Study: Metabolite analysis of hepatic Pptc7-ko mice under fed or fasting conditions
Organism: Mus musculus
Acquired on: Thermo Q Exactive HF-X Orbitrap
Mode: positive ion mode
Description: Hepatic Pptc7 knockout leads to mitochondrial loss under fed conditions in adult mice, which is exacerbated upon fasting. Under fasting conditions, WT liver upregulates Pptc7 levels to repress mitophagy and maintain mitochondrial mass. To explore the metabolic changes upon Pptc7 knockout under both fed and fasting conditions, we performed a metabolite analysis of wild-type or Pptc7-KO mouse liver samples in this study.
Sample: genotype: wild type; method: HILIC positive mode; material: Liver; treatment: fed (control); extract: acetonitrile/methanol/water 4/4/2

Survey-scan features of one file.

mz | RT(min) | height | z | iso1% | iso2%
357.1221 | 15.40 | 6.0e5 | 1 | 16 | -
177.1232 | 15.56 | 5.4e5 | 1 | 8 | -
203.1501 | 15.78 | 3.1e6 | 1 | 8 | -
260.1714 | 15.79 | 3.2e5 | 1 | 10 | -
132.0767 | 16.12 | 4.0e5 | - | - | -
189.1344 | 16.17 | 1.2e6 | - | - | -
204.1340 | 16.20 | 3.3e5 | 1 | 10 | -
309.1651 | 16.51 | 7.5e5 | 1 | 13 | -
139.0575 | 16.65 | 3.3e5 | - | - | -
175.1187 | 16.77 | 6.0e5 | 1 | 7 | -
139.0575 | 17.02 | 3.3e5 | - | - | -
96.0448 | 17.13 | 3.6e5 | - | - | -
69.0453 | 17.30 | 4.0e5 | - | - | -
84.0813 | 17.32 | 3.6e6 | 1 | 6 | -
129.1022 | 17.32 | 5.4e5 | 1 | 8 | -
115.0868 | 17.33 | 2.9e6 | 1 | 6 | -
70.0657 | 17.33 | 1.5e6 | 1 | 5 | -
102.0917 | 17.33 | 1.1e6 | 1 | 6 | -
134.1004 | 17.33 | 1.0e6 | 1 | 7 | -
99.0920 | 17.33 | 8.9e5 | 1 | 6 | -
139.0575 | 17.35 | 3.1e5 | - | - | -
69.0453 | 17.38 | 3.8e5 | - | - | -
124.0870 | 17.46 | 3.9e5 | - | - | -
69.0453 | 17.51 | 4.2e5 | 1 | 4 | -
139.0575 | 17.53 | 3.1e5 | - | - | -
74.0606 | 17.56 | 5.8e5 | - | - | -
164.0737 | 17.77 | 1.5e6 | 1 | 7 | 5
102.0553 | 17.77 | 8.0e5 | 1 | 4 | -
139.0576 | 18.02 | 3.3e5 | - | - | -
130.0862 | 18.09 | 9.6e5 | 1 | 7 | -
84.0813 | 18.09 | 4.5e5 | 1 | 7 | -
113.1075 | 18.11 | 3.1e5 | 1 | 11 | -
102.0553 | 18.12 | 3.1e5 | - | - | -
116.0708 | 18.18 | 3.2e5 | - | - | -
139.0575 | 18.31 | 3.4e5 | - | - | -
104.1073 | 18.63 | 5.7e5 | - | - | -
111.0919 | 18.65 | 3.1e5 | 1 | 9 | -
74.0606 | 18.68 | 6.2e5 | 1 | 4 | -
165.0507 | 18.69 | 1.4e6 | - | - | -
123.5943 | 18.70 | 4.7e5 | - | - | -
247.1780 | 18.70 | 3.7e5 | - | - | -
139.0575 | 18.78 | 3.6e5 | - | - | -
357.2490 | 19.35 | 8.4e5 | 1 | 19 | -
179.1282 | 19.37 | 5.9e5 | - | - | -
144.1017 | 19.41 | 7.9e5 | 1 | 8 | -
161.1282 | 19.42 | 2.2e6 | 1 | 7 | -
72.0814 | 19.45 | 4.4e5 | - | - | -
216.0351 | 19.47 | 4.3e5 | - | - | -
120.0113 | 19.50 | 3.3e5 | - | - | -
118.0864 | 19.74 | 1.6e6 | 1 | 5 | -
104.1073 | 19.74 | 1.5e6 | - | - | -
126.0550 | 19.74 | 3.1e5 | - | - | -
139.0575 | 20.01 | 3.9e5 | - | - | -
175.1439 | 20.08 | 6.0e5 | 1 | 9 | -
120.0476 | 20.27 | 2.3e6 | - | - | -
140.0680 | 20.49 | 8.5e5 | 1 | 5 | -
202.9690 | 20.49 | 7.1e5 | - | - | -
136.0481 | 20.49 | 5.7e5 | - | - | -
156.0419 | 20.50 | 4.0e5 | - | - | -
126.0549 | 20.50 | 3.6e5 | - | - | -
284.9719 | 20.52 | 5.4e5 | - | - | -
146.0810 | 20.52 | 4.6e5 | - | - | -
351.0009 | 20.52 | 3.4e5 | - | - | -
274.9312 | 20.73 | 9.2e5 | - | - | -
352.9084 | 20.73 | 8.8e5 | 1 | 20 | 13
430.8858 | 20.73 | 7.5e5 | 1 | 27 | 17
508.8632 | 20.73 | 3.9e5 | 1 | 31 | 24
104.1073 | 20.76 | 2.2e6 | - | - | -
90.0918 | 20.76 | 8.6e5 | - | - | -
268.1036 | 20.78 | 3.8e5 | 1 | 14 | -
74.0970 | 20.80 | 2.3e6 | - | - | -
301.1405 | 20.90 | 6.7e5 | - | - | -
310.2347 | 20.90 | 4.2e5 | 1 | 18 | -
413.2654 | 21.03 | 3.1e5 | 1 | 23 | -
298.1868 | 21.09 | 3.2e5 | - | - | -
111.0919 | 21.11 | 3.9e5 | - | - | -
173.0782 | 21.17 | 4.9e5 | 1 | 8 | -
288.2891 | 21.18 | 1.7e6 | 1 | 20 | 2
316.3204 | 21.18 | 6.4e5 | 1 | 21 | -
96.0448 | 21.18 | 5.0e5 | - | - | -
302.3048 | 21.19 | 6.6e5 | 1 | 18 | -
69.0453 | 21.19 | 4.9e5 | - | - | -
128.9534 | 21.19 | 3.8e5 | - | - | -
332.3304 | 21.20 | 2.1e6 | 1 | 23 | -
330.3359 | 21.20 | 3.4e5 | 1 | 19 | -
274.2735 | 21.22 | 1.5e6 | 1 | 17 | -
244.2631 | 21.22 | 6.0e5 | 1 | 17 | -
258.2787 | 21.22 | 4.6e5 | 1 | 17 | -
313.2842 | 21.22 | 3.4e5 | 1 | 20 | -
230.2475 | 21.24 | 8.5e5 | 1 | 17 | -
256.2994 | 21.24 | 6.9e5 | 1 | 16 | -
69.0453 | 21.25 | 4.4e5 | - | - | -
113.1075 | 21.26 | 3.2e5 | - | - | -
680.4791 | 21.28 | 3.4e6 | 1 | 48 | 13
721.5057 | 21.28 | 1.8e6 | 1 | 46 | -
726.4609 | 21.28 | 1.2e6 | 1 | 47 | 12
701.4084 | 21.28 | 1.1e6 | 1 | 47 | 16
750.5210 | 21.28 | 6.7e5 | 1 | 48 | -
607.3901 | 21.28 | 4.5e5 | 1 | 45 | 11
69.0453 | 21.34 | 3.9e5 | - | - | -
120.0808 | 21.35 | 4.6e5 | - | - | -
512.5031 | 21.44 | 4.2e5 | - | - | -
540.5342 | 21.45 | 4.2e5 | - | - | -
130.1589 | 21.66 | 6.9e5 | - | - | -
140.0679 | 21.97 | 5.3e5 | - | - | -
268.9979 | 21.98 | 3.0e6 | 1 | 7 | 2
332.3304 | 21.98 | 1.7e6 | 1 | 27 | 3
256.2993 | 21.98 | 6.6e5 | 1 | 20 | -
758.5677 | 21.98 | 3.3e5 | 1 | 49 | -
351.0007 | 22.01 | 6.5e5 | - | - | -
433.0038 | 22.01 | 3.5e5 | - | - | -
86.0969 | 22.03 | 9.8e5 | - | - | -
284.9718 | 22.04 | 1.4e6 | - | - | -
607.3900 | 22.04 | 7.9e5 | - | - | -
111.0918 | 22.04 | 5.6e5 | - | - | -
767.4370 | 22.04 | 3.1e5 | - | - | -
708.5103 | 22.05 | 1.9e6 | 1 | 48 | 14
460.2685 | 22.05 | 9.6e5 | - | - | -
300.9457 | 22.05 | 3.6e5 | - | - | -
366.9746 | 22.05 | 3.6e5 | - | - | -
104.1073 | 22.07 | 3.4e6 | - | - | -
202.9689 | 22.07 | 1.4e6 | - | - | -
136.0480 | 22.08 | 7.9e5 | - | - | -
218.9428 | 22.08 | 4.8e5 | - | - | -
701.4082 | 22.10 | 2.9e6 | 1 | 45 | 15
376.2587 | 22.10 | 2.7e6 | 1 | 22 | -
437.1926 | 22.10 | 1.7e6 | 1 | 26 | -
393.2851 | 22.10 | 1.3e6 | 1 | 22 | -
512.5030 | 22.10 | 3.8e5 | 1 | 36 | -
608.3936 | 22.10 | 3.6e5 | - | - | -
279.0928 | 22.10 | 3.2e5 | 1 | 25 | -
453.1665 | 22.11 | 1.1e6 | 1 | 32 | -
414.2145 | 22.11 | 6.0e5 | - | - | -
271.9724 | 22.13 | 4.3e5 | - | - | -
287.9462 | 22.13 | 3.3e5 | - | - | -
726.4608 | 22.16 | 1.1e6 | 1 | 52 | -
399.2442 | 22.16 | 4.1e5 | - | - | -
416.2139 | 22.18 | 7.2e5 | - | - | -
189.9695 | 22.19 | 5.4e5 | - | - | -
212.0947 | 22.22 | 4.5e5 | - | - | -
398.2406 | 22.23 | 1.7e6 | - | - | -
216.0661 | 22.23 | 5.1e5 | - | - | -
81.9883 | 22.23 | 4.0e5 | - | - | -
128.1069 | 22.26 | 3.4e5 | - | - | -
126.0219 | 22.33 | 1.0e6 | - | - | -
90.0554 | 22.34 | 4.7e5 | - | - | -
288.2527 | 22.35 | 2.9e6 | 1 | 19 | -
118.0863 | 22.35 | 9.8e5 | - | - | -
432.2373 | 22.35 | 8.6e5 | - | - | -
272.2578 | 22.35 | 3.4e5 | - | - | -
138.1275 | 22.37 | 2.8e6 | - | - | -
147.0762 | 22.40 | 6.4e5 | - | - | -
115.0696 | 22.40 | 4.6e5 | - | - | -
132.1018 | 22.40 | 3.5e5 | - | - | -
116.0707 | 22.41 | 3.7e5 | - | - | -
137.0649 | 22.54 | 3.8e5 | - | - | -
119.0856 | 22.58 | 5.0e5 | - | - | -
143.0813 | 22.58 | 4.2e5 | - | - | -
415.2105 | 22.65 | 2.5e6 | - | - | -
776.5110 | 22.65 | 8.2e5 | 1 | 56 | -
798.5067 | 22.65 | 7.1e5 | 1 | 61 | -
86.0969 | 22.67 | 1.3e6 | - | - | -
111.0918 | 22.67 | 9.0e5 | - | - | -
438.3781 | 22.67 | 3.4e5 | - | - | -
207.1237 | 22.70 | 3.9e5 | - | - | -
90.0917 | 22.71 | 6.8e5 | - | - | -
194.0843 | 22.71 | 5.5e5 | - | - | -
122.0964 | 22.74 | 6.6e5 | - | - | -
158.0962 | 22.74 | 3.2e5 | - | - | -
721.5055 | 22.82 | 2.0e6 | 1 | 55 | 14
293.8953 | 22.82 | 1.1e6 | - | - | -
378.8727 | 22.82 | 7.4e5 | - | - | -
199.0008 | 22.82 | 5.2e5 | - | - | -
309.8691 | 22.82 | 4.9e5 | - | - | -
526.4305 | 22.82 | 3.7e5 | - | - | -
270.2422 | 22.83 | 6.4e5 | 1 | 19 | -
694.4946 | 22.83 | 5.5e5 | 1 | 50 | -
482.4044 | 22.83 | 4.0e5 | - | - | -
750.5212 | 22.83 | 3.9e5 | - | - | -
144.9819 | 22.88 | 2.9e6 | 1 | 5 | 47
123.9407 | 22.88 | 2.6e6 | - | - | -
120.9663 | 22.88 | 1.2e6 | - | - | -
181.0281 | 22.88 | 1.0e6 | - | - | -
165.0507 | 22.88 | 5.8e5 | - | - | -
233.9705 | 22.88 | 5.5e5 | - | - | -
208.9179 | 22.89 | 9.9e5 | - | - | -
190.0196 | 22.89 | 5.4e5 | - | - | -
447.8763 | 22.89 | 4.2e5 | - | - | -
192.9441 | 22.90 | 1.4e6 | - | - | -
277.9214 | 22.97 | 1.4e6 | - | - | -
199.9987 | 22.97 | 1.0e6 | 1 | 10 | -
362.8987 | 22.97 | 9.5e5 | - | - | -
205.9435 | 22.97 | 4.3e5 | - | - | -
463.8503 | 22.97 | 4.2e5 | - | - | -
394.8468 | 22.97 | 3.4e5 | - | - | -
139.9144 | 22.98 | 1.8e6 | - | - | -
136.9400 | 22.98 | 8.9e5 | - | - | -
164.9670 | 22.98 | 5.4e5 | - | - | -
224.8918 | 22.98 | 4.8e5 | - | - | -
101.0712 | 23.01 | 3.8e6 | - | - | -
97.0763 | 23.01 | 2.9e6 | - | - | -
112.0870 | 23.01 | 1.5e6 | - | - | -
115.0867 | 23.01 | 9.7e5 | - | - | -
76.0398 | 23.01 | 8.4e5 | - | - | -
165.1132 | 23.01 | 7.1e5 | - | - | -
128.0817 | 23.01 | 3.1e5 | - | - | -
109.0761 | 23.02 | 1.9e6 | - | - | -
100.0633 | 23.02 | 1.2e6 | - | - | -
87.0557 | 23.02 | 4.5e5 | - | - | -
71.0609 | 23.03 | 1.4e6 | - | - | -
80.0500 | 23.03 | 8.5e5 | - | - | -
194.1158 | 23.03 | 7.1e5 | - | - | -
165.0894 | 23.03 | 4.1e5 | - | - | -
124.0631 | 23.03 | 4.0e5 | - | - | -
123.0553 | 23.04 | 3.3e6 | - | - | -
137.0819 | 23.04 | 3.2e6 | 1 | 8 | 8
96.0560 | 23.04 | 3.0e6 | 1 | 6 | -
153.0893 | 23.04 | 2.9e6 | 1 | 6 | -
121.0635 | 23.04 | 2.7e6 | - | - | -
189.1131 | 23.04 | 1.3e6 | - | - | -
152.0815 | 23.04 | 1.3e6 | - | - | -
72.0449 | 23.04 | 1.0e6 | - | - | -
141.0655 | 23.04 | 8.7e5 | - | - | -
82.0529 | 23.04 | 7.9e5 | - | - | -
146.0808 | 23.04 | 4.8e5 | - | - | -
97.0526 | 23.04 | 4.6e5 | - | - | -
166.0972 | 23.05 | 2.8e6 | 1 | 10 | -
111.0792 | 23.05 | 2.5e6 | - | - | -
74.0605 | 23.05 | 2.1e6 | - | - | -
200.0926 | 23.05 | 1.3e6 | 1 | 12 | -
175.0974 | 23.05 | 1.2e6 | - | - | -
197.1029 | 23.05 | 1.1e6 | - | - | -
220.1188 | 23.05 | 8.2e5 | - | - | -
154.0972 | 23.05 | 7.9e5 | - | - | -
115.0503 | 23.05 | 7.8e5 | - | - | -
191.0923 | 23.05 | 6.3e5 | - | - | -
127.0865 | 23.05 | 5.8e5 | - | - | -
196.1189 | 23.05 | 5.3e5 | - | - | -
82.0422 | 23.05 | 5.1e5 | - | - | -
177.1131 | 23.05 | 4.5e5 | - | - | -
239.1133 | 23.05 | 4.4e5 | - | - | -
145.0492 | 23.05 | 3.9e5 | - | - | -
177.1022 | 23.05 | 3.2e5 | - | - | -
211.1184 | 23.05 | 3.2e5 | - | - | -
124.0505 | 23.06 | 3.1e6 | - | - | -
268.1034 | 23.06 | 5.3e5 | - | - | -
127.0389 | 23.06 | 3.6e5 | - | - | -
178.0844 | 23.06 | 3.4e5 | - | - | -
188.1051 | 23.06 | 3.2e5 | - | - | -
108.0684 | 23.07 | 3.1e6 | - | - | -
148.0866 | 23.07 | 2.3e6 | - | - | -
105.0449 | 23.07 | 1.7e6 | - | - | -
71.0609 | 23.07 | 1.2e6 | - | - | -
243.1347 | 23.07 | 1.1e6 | 1 | 14 | -
100.0633 | 23.08 | 1.5e6 | - | - | -
144.0654 | 23.08 | 8.6e5 | - | - | -
79.0295 | 23.08 | 6.7e5 | - | - | -
159.0662 | 23.08 | 6.4e5 | - | - | -
139.0975 | 23.08 | 5.9e5 | - | - | -
112.0632 | 23.09 | 3.7e6 | - | - | -
111.0791 | 23.09 | 2.8e6 | - | - | -
177.0767 | 23.09 | 4.0e5 | - | - | -
84.0561 | 23.10 | 3.8e6 | 1 | 4 | -
123.0553 | 23.10 | 2.3e6 | - | - | -
174.0897 | 23.10 | 1.6e6 | - | - | -
129.0659 | 23.10 | 9.2e5 | - | - | -
69.0453 | 23.10 | 6.2e5 | - | - | -
82.0485 | 23.11 | 3.8e6 | - | - | -
100.0633 | 23.11 | 2.3e6 | - | - | -
114.0915 | 23.11 | 4.1e5 | - | - | -
125.0708 | 23.12 | 3.3e6 | - | - | -
79.0421 | 23.12 | 6.1e5 | - | - | -
111.0554 | 23.13 | 6.8e5 | - | - | -
82.0422 | 23.13 | 5.8e5 | - | - | -
279.1585 | 23.14 | 8.5e5 | - | - | -
126.0661 | 23.15 | 1.1e6 | - | - | -
190.1084 | 23.15 | 1.1e6 | - | - | -
133.0632 | 23.15 | 1.1e6 | - | - | -
262.1292 | 23.15 | 5.4e5 | - | - | -
173.0818 | 23.15 | 4.9e5 | - | - | -
139.0499 | 23.15 | 3.1e5 | - | - | -
183.0873 | 23.16 | 4.8e5 | - | - | -
113.0346 | 23.16 | 3.6e5 | - | - | -
82.0486 | 23.17 | 3.5e6 | - | - | -
100.0634 | 23.17 | 2.4e6 | - | - | -
102.0552 | 23.17 | 7.2e5 | - | - | -
110.0602 | 23.17 | 4.7e5 | - | - | -
130.0497 | 23.18 | 1.8e6 | - | - | -
97.0764 | 23.19 | 2.2e6 | - | - | -
81.0924 | 23.19 | 3.8e5 | - | - | -
112.0507 | 23.20 | 2.7e6 | - | - | -
138.1023 | 23.20 | 2.5e6 | 1 | 7 | -
97.0637 | 23.20 | 2.1e6 | - | - | -
181.1080 | 23.20 | 1.1e6 | - | - | -
124.0143 | 23.20 | 3.3e5 | - | - | -
137.0819 | 23.21 | 2.7e6 | - | - | -
138.0659 | 23.21 | 1.8e6 | - | - | -
164.0815 | 23.21 | 3.2e5 | - | - | -
147.0788 | 23.22 | 2.7e6 | - | - | -
134.0710 | 23.22 | 1.7e6 | - | - | -
124.4256 | 23.22 | 4.9e5 | - | - | -
193.1080 | 23.22 | 4.2e5 | - | - | -
168.0894 | 23.22 | 3.3e5 | - | - | -
101.0348 | 23.23 | 4.2e5 | - | - | -
95.0607 | 23.24 | 3.1e6 | - | - | -
151.0976 | 23.24 | 1.0e6 | - | - | -
111.0666 | 23.24 | 8.5e5 | - | - | -
147.0662 | 23.24 | 8.4e5 | - | - | -
153.1270 | 23.24 | 6.4e5 | - | - | -
391.2835 | 23.24 | 5.3e5 | - | - | -
148.0742 | 23.24 | 5.2e5 | - | - | -
109.0635 | 23.24 | 4.4e5 | - | - | -
214.1082 | 23.24 | 4.0e5 | - | - | -
179.1118 | 23.24 | 3.4e5 | - | - | -
128.0706 | 23.25 | 5.4e5 | - | - | -
101.0600 | 23.25 | 4.5e5 | - | - | -
123.7487 | 23.26 | 1.2e6 | - | - | -
83.0498 | 23.26 | 4.8e5 | - | - | -
136.0502 | 23.26 | 3.9e5 | - | - | -
165.0768 | 23.28 | 2.1e6 | - | - | -
146.0711 | 23.28 | 4.2e5 | - | - | -
100.0634 | 23.29 | 3.7e6 | 1 | 5 | -
72.0687 | 23.29 | 1.5e6 | - | - | -
126.0936 | 23.30 | 1.5e6 | - | - | -
86.0434 | 23.30 | 4.1e5 | - | - | -
112.0633 | 23.32 | 2.7e6 | 1 | 10 | -
100.0396 | 23.32 | 2.7e6 | - | - | -
79.0296 | 23.32 | 2.2e6 | - | - | -
136.0822 | 23.32 | 1.8e6 | - | - | -
152.0453 | 23.32 | 7.2e5 | - | - | -
152.1054 | 23.32 | 6.4e5 | - | - | -
126.0423 | 23.32 | 3.2e5 | - | - | -
108.0559 | 23.33 | 1.5e6 | - | - | -
119.0604 | 23.33 | 4.6e5 | - | - | -
178.1084 | 23.34 | 2.9e6 | - | - | -
156.0765 | 23.34 | 2.7e6 | - | - | -
221.1028 | 23.34 | 4.8e5 | - | - | -
82.0418 | 23.34 | 3.3e5 | - | - | -
83.0563 | 23.35 | 3.6e6 | - | - | -
83.0244 | 23.35 | 7.2e5 | - | - | -
256.2627 | 23.35 | 3.5e5 | - | - | -
140.0770 | 23.35 | 7.1e5 | - | - | -
138.0980 | 23.36 | 1.1e6 | - | - | -
83.0500 | 23.36 | 7.6e5 | - | - | -
162.0897 | 23.37 | 1.1e6 | - | - | -
150.0660 | 23.37 | 7.9e5 | - | - | -
150.1022 | 23.37 | 7.8e5 | - | - | -
147.0661 | 23.37 | 6.6e5 | - | - | -
137.0899 | 23.37 | 4.5e5 | - | - | -
188.0927 | 23.37 | 4.5e5 | - | - | -
164.1180 | 23.37 | 3.8e5 | - | - | -
124.4262 | 23.38 | 1.5e6 | - | - | -
123.7491 | 23.38 | 1.5e6 | - | - | -
123.4145 | 23.38 | 8.9e5 | - | - | -
122.7455 | 23.38 | 8.9e5 | - | - | -
124.1123 | 23.38 | 6.6e5 | - | - | -
97.0764 | 23.39 | 2.0e6 | - | - | -
108.0683 | 23.39 | 1.9e6 | - | - | -
126.0936 | 23.39 | 1.2e6 | - | - | -
176.0928 | 23.39 | 4.7e5 | - | - | -
124.1786 | 23.40 | 7.2e5 | - | - | -
136.0756 | 23.40 | 3.5e5 | - | - | -
123.1042 | 23.41 | 4.1e5 | - | - | -
112.0507 | 23.44 | 8.6e5 | - | - | -
124.1597 | 23.44 | 3.6e5 | - | - | -
160.0742 | 23.45 | 1.2e6 | - | - | -
106.0402 | 23.45 | 9.2e5 | - | - | -
83.0500 | 23.45 | 8.4e5 | - | - | -
148.0742 | 23.45 | 4.4e5 | - | - | -
111.0917 | 23.45 | 3.1e5 | - | - | -
96.0686 | 23.46 | 1.8e6 | - | - | -
97.0764 | 23.46 | 1.5e6 | - | - | -
123.0555 | 23.47 | 1.0e6 | - | - | -
83.0567 | 23.48 | 3.8e6 | - | - | -
121.1011 | 23.48 | 3.2e5 | - | - | -
84.0560 | 23.50 | 1.7e6 | - | - | -
123.1169 | 23.50 | 3.2e5 | - | - | -
123.1675 | 23.54 | 2.4e6 | - | - | -
122.9897 | 23.54 | 2.1e6 | - | - | -
82.1011 | 23.54 | 7.4e5 | - | - | -
82.0043 | 23.54 | 6.1e5 | - | - | -
123.0556 | 23.55 | 8.4e5 | - | - | -
84.0561 | 23.59 | 1.5e6 | - | - | -
101.0600 | 23.59 | 7.1e5 | - | - | -
85.0288 | 23.64 | 5.4e5 | - | - | -
124.0145 | 23.64 | 4.0e5 | - | - | -
188.0925 | 23.65 | 3.5e5 | - | - | -
135.0664 | 23.65 | 3.4e5 | - | - | -
124.1767 | 23.65 | 2.7e6 | - | - | -
123.1679 | 23.65 | 2.4e6 | - | - | -
123.9990 | 23.65 | 9.1e5 | - | - | -
122.9923 | 23.65 | 7.9e5 | - | - | -
126.0935 | 23.66 | 1.0e6 | - | - | -
148.0742 | 23.67 | 4.4e5 | - | - | -
83.0500 | 23.70 | 8.6e5 | - | - | -
126.0936 | 23.72 | 7.6e5 | - | - | -
79.0296 | 23.73 | 1.8e6 | - | - | -
96.0686 | 23.73 | 1.3e6 | - | - | -
105.0449 | 23.73 | 7.8e5 | - | - | -
135.0665 | 23.73 | 3.7e5 | - | - | -
